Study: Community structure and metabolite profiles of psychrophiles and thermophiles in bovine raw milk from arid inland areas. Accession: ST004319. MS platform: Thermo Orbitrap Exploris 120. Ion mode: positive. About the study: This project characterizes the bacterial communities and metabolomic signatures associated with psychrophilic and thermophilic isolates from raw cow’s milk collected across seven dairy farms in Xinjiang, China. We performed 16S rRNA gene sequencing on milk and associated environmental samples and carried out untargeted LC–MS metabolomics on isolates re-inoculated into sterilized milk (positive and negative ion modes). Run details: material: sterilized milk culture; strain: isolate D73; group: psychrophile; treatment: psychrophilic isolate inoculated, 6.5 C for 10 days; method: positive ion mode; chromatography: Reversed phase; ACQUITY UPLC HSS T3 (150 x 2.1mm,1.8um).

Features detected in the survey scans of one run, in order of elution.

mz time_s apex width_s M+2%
183.989 411 1.6e5 3 -
814.637 411 1.6e5 9 -
743.195 411 1.2e5 5 -
122.964 411 1.1e5 3 -
399.267 412 3.5e5 5 -
850.021 412 2.8e5 3 -
847.218 412 2.4e5 2 -
810.601 412 2.3e5 15 -
888.753 412 1.9e5 2 -
370.405 412 1.5e5 3 -
694.529 412 1.5e5 4 -
615.181 412 1.5e5 3 -
615.491 412 2.2e5 9 -
399.348 412 2.1e5 4 -
381.410 412 2.0e5 10 -
316.322 412 1.8e5 7 -
647.461 412 2.2e5 14 -
257.267 412 2.1e5 5 -
110.518 412 1.6e5 6 -
581.542 412 1.5e5 2 -
349.274 413 3.8e5 5 -
421.249 413 1.8e5 3 -
546.489 413 1.6e5 3 -
852.013 413 3.0e5 3 -
851.020 413 2.8e5 3 -
715.510 413 2.5e5 2 -
131.974 413 2.4e5 26 -
875.569 413 2.1e5 12 -
537.536 413 2.0e5 8 -
638.217 413 2.0e5 5 -
863.619 413 2.0e5 3 -
406.330 413 1.9e5 7 -
369.352 413 1.8e5 9 -
487.436 413 1.7e5 5 -
215.126 413 1.7e5 2 -
509.419 413 1.5e5 4 -
101.858 413 1.2e5 4 -
367.247 413 3.5e5 3 -
853.398 413 3.0e5 3 -
727.401 413 2.7e5 20 -
